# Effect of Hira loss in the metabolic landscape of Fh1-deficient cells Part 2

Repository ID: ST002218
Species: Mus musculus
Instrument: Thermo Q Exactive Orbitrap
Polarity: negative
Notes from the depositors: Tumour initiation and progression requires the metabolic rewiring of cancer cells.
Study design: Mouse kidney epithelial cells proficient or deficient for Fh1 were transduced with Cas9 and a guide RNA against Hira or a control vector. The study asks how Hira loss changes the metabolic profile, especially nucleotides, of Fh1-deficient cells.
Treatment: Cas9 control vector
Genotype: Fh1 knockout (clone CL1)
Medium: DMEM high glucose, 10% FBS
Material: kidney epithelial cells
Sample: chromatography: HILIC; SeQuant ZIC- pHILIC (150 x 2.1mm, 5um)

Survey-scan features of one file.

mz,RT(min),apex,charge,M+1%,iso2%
400.868,19.65,2.9e5,-,-,-
143.916,19.65,2.7e5,-,-,-
194.906,19.65,2.6e5,-,-,-
99.926,19.65,2.4e5,-,-,-
268.925,19.65,1.4e5,-,-,-
416.842,19.65,1.4e5,-,-,-
105.936,19.65,1.3e5,-,-,-
117.929,19.65,1.3e5,-,-,-
100.986,19.69,7.4e5,-,-,-
117.019,19.69,4.4e5,-,-,-
128.035,19.71,8.6e5,-,-,-
73.030,19.74,6.6e5,-,-,-
117.019,19.80,4.5e5,-,-,-
98.025,19.89,7.4e5,-,-,-
128.035,19.93,8.6e5,-,-,-
78.959,19.97,9.5e4,-,-,-
118.952,20.01,1.0e5,-,-,-
117.019,20.03,4.6e5,-,-,-
400.868,20.03,9.6e4,-,-,-
128.035,20.06,9.1e5,-,-,-
98.025,20.06,7.4e5,-,-,-
73.030,20.06,6.8e5,-,-,-
90.971,20.06,3.0e5,-,-,-
83.025,20.16,2.1e5,-,-,-
106.041,20.16,2.0e5,-,-,-
73.030,20.21,6.4e5,-,-,-
98.025,20.25,7.9e5,-,-,-
140.966,20.25,9.6e4,-,-,-
128.035,20.27,9.2e5,-,-,-
117.019,20.27,4.4e5,-,-,-
121.041,20.33,1.2e5,-,-,-
143.071,20.35,2.3e5,-,-,-
228.932,20.37,7.6e5,-,-,-
166.957,20.37,6.2e5,-,-,-
122.968,20.37,5.6e5,-,-,-
144.975,20.37,5.6e5,-,-,-
184.968,20.37,5.2e5,-,-,-
334.897,20.37,3.7e5,-,-,-
294.904,20.37,3.4e5,-,-,-
143.916,20.37,3.3e5,-,-,-
103.999,20.37,2.7e5,-,-,-
116.960,20.37,2.6e5,-,-,-
80.012,20.37,2.1e5,-,-,-
204.913,20.37,1.9e5,-,-,-
206.950,20.37,1.8e5,-,-,-
244.906,20.37,1.6e5,-,-,-
310.878,20.37,1.5e5,-,-,-
140.978,20.37,1.4e5,-,-,-
182.931,20.37,1.2e5,-,-,-
105.936,20.37,1.2e5,-,-,-
160.949,20.37,1.1e5,-,-,-
272.922,20.37,8.6e4,-,-,-
94.993,20.42,1.2e6,-,-,-
73.030,20.42,6.7e5,-,-,-
129.092,20.48,1.2e6,-,-,-
98.025,20.48,7.4e5,-,-,-
83.025,20.48,1.7e5,-,-,-
136.052,20.48,1.1e5,-,-,-
200.958,20.50,1.5e5,-,-,-
114.952,20.50,1.1e5,-,-,-
87.009,20.52,4.2e5,-,-,-
78.959,20.52,9.7e4,-,-,-
120.972,20.55,2.3e5,-,-,-
74.994,20.55,9.6e4,-,-,-
142.051,20.57,9.9e4,-,-,-
191.020,20.61,2.9e5,1,9,-
102.056,20.63,3.0e5,-,-,-
194.952,20.63,1.0e5,-,-,-
117.019,20.67,5.0e5,-,-,-
101.024,20.67,3.8e5,1,5,-
98.025,20.69,7.6e5,-,-,-
156.943,20.69,1.6e5,-,-,-
129.092,20.72,1.2e6,-,-,-
73.030,20.72,6.8e5,-,-,-
87.009,20.72,4.1e5,-,-,-
135.045,20.72,2.3e5,1,12,-
156.949,20.72,9.8e4,-,-,-
128.035,20.74,9.1e5,-,-,-
98.025,20.76,7.6e5,-,-,-
170.102,20.78,1.6e5,-,-,-
134.986,20.78,9.9e4,-,-,-
94.993,20.84,1.1e6,-,-,-
87.009,20.86,4.0e5,-,-,-
90.971,20.86,3.2e5,-,-,-
80.965,20.86,2.6e5,-,-,-
98.025,20.93,8.3e5,-,-,-
96.009,20.93,3.2e5,-,-,-
109.041,20.93,3.2e5,-,-,-
83.025,20.93,1.7e5,-,-,-
125.036,20.93,9.2e4,-,-,-
128.035,20.95,8.7e5,-,-,-
172.970,20.95,1.3e5,-,-,-
143.916,20.97,2.2e5,-,-,-
99.926,20.97,1.9e5,-,-,-
94.993,21.01,9.6e5,-,-,-
106.041,21.01,2.3e5,-,-,-
102.064,21.03,4.4e5,-,-,-
89.025,21.05,1.0e6,-,-,-
96.970,21.05,1.0e6,-,-,-
148.040,21.05,9.7e5,-,-,-
98.025,21.05,8.0e5,-,-,-
85.030,21.05,4.4e5,-,-,-
129.056,21.05,3.8e5,-,-,-
87.009,21.10,4.0e5,-,-,-
235.122,21.14,1.7e5,1,18,-
73.030,21.18,7.2e5,-,-,-
128.035,21.31,8.9e5,-,-,-
84.009,21.31,4.4e5,-,-,-
98.025,21.33,7.5e5,-,-,-
87.009,21.33,4.1e5,-,-,-
142.917,21.35,1.5e5,-,-,-
96.970,21.46,9.5e5,-,-,-
87.009,21.48,4.3e5,-,-,-
102.064,21.50,5.0e5,-,-,-
100.986,21.52,5.1e5,-,-,-
80.917,21.52,2.2e5,-,-,-
117.019,21.54,4.9e5,-,-,-
73.030,21.56,7.4e5,-,-,-
106.041,21.56,1.3e5,-,-,-
85.030,21.67,4.3e5,-,-,-
128.035,21.71,9.6e5,-,-,-
98.025,21.73,7.8e5,-,-,-
143.916,21.80,8.5e4,-,-,-
89.025,21.82,9.0e5,-,-,-
117.019,21.82,5.5e5,-,-,-
85.030,21.82,4.2e5,-,-,-
194.906,21.82,1.2e5,-,-,-
87.009,21.86,4.4e5,-,-,-
74.991,21.86,1.8e5,-,-,-
106.041,21.86,1.6e5,-,-,-
73.030,21.88,7.7e5,-,-,-
84.009,21.90,5.0e5,-,-,-
80.965,21.92,2.9e5,-,-,-
96.970,21.97,8.5e5,-,-,-
85.030,21.99,4.4e5,-,-,-
98.025,22.03,7.2e5,-,-,-
101.024,22.05,3.3e5,-,-,-
84.009,22.07,5.3e5,-,-,-
98.025,22.09,7.0e5,-,-,-
80.965,22.16,2.7e5,-,-,-
74.991,22.16,1.8e5,-,-,-
73.030,22.18,7.4e5,-,-,-
127.077,22.18,1.9e5,-,-,-
106.041,22.20,1.4e5,-,-,-
98.025,22.29,7.1e5,-,-,-
84.009,22.37,5.6e5,-,-,-
87.009,22.39,4.2e5,-,-,-
128.035,22.44,1.0e6,-,-,-
96.009,22.44,3.2e5,-,-,-
80.965,22.46,2.8e5,-,-,-
94.993,22.48,2.5e5,-,-,-
106.041,22.52,9.9e4,-,-,-
89.025,22.56,8.3e5,-,-,-
74.991,22.56,1.8e5,-,-,-
73.030,22.58,8.0e5,-,-,-
98.025,22.60,7.1e5,-,-,-
429.184,22.60,1.8e5,-,-,-
84.009,22.63,4.8e5,-,-,-
87.009,22.65,4.3e5,-,-,-
128.035,22.71,1.1e6,-,-,-
96.970,22.73,7.4e5,-,-,-
84.009,22.86,5.1e5,-,-,-
85.030,22.86,4.2e5,-,-,-
80.965,22.86,2.5e5,-,-,-
87.009,22.88,3.8e5,-,-,-
102.064,22.92,4.7e5,-,-,-
87.009,22.96,3.8e5,-,-,-
94.993,22.96,1.7e5,-,-,-
73.030,23.01,8.0e5,-,-,-
98.025,23.01,7.1e5,-,-,-
84.009,23.01,5.3e5,-,-,-
87.009,23.09,4.2e5,-,-,-
84.009,23.11,5.2e5,1,4,-
85.030,23.11,4.4e5,-,-,-
112.052,23.16,3.9e5,-,-,-
80.965,23.16,2.6e5,-,-,-
84.009,23.28,5.0e5,-,-,-
112.052,23.28,3.3e5,-,-,-
73.030,23.33,8.0e5,-,-,-
98.025,23.33,7.4e5,-,-,-
106.041,23.33,1.5e5,-,-,-
83.025,23.33,1.1e5,-,-,-
80.965,23.39,2.9e5,-,-,-
98.025,23.48,7.0e5,-,-,-
84.009,23.48,5.4e5,-,-,-
166.051,23.48,1.3e5,-,-,-
83.025,23.50,9.0e4,-,-,-
112.052,23.65,3.7e5,-,-,-
87.009,23.69,4.0e5,-,-,-
101.024,23.69,3.0e5,-,-,-
98.025,23.84,7.1e5,-,-,-
84.009,23.90,5.0e5,1,4,-
101.024,23.92,2.9e5,-,-,-
84.009,24.01,5.3e5,-,-,-
101.024,24.11,2.7e5,-,-,-
73.030,24.13,7.9e5,-,-,-
98.025,24.22,7.1e5,-,-,-
91.040,24.24,2.8e5,-,-,-
73.030,24.26,8.3e5,-,-,-
128.035,24.32,8.8e5,-,-,-
73.030,24.32,8.2e5,-,-,-
128.035,24.37,8.3e5,-,-,-
85.030,24.39,4.8e5,-,-,-
87.009,24.41,4.1e5,-,-,-
101.025,24.52,2.5e5,-,-,-
219.165,24.52,1.1e5,-,-,-
98.025,24.54,7.0e5,-,-,-
73.030,24.56,7.9e5,-,-,-
87.009,24.60,3.9e5,-,-,-
101.024,24.64,2.7e5,-,-,-
117.019,24.68,4.1e5,-,-,-
73.030,24.71,8.3e5,-,-,-
84.009,24.77,5.0e5,-,-,-
102.064,24.79,4.8e5,-,-,-
87.009,24.79,3.7e5,-,-,-
101.024,24.79,2.7e5,-,-,-
98.025,24.85,6.7e5,-,-,-
85.030,24.96,4.8e5,-,-,-
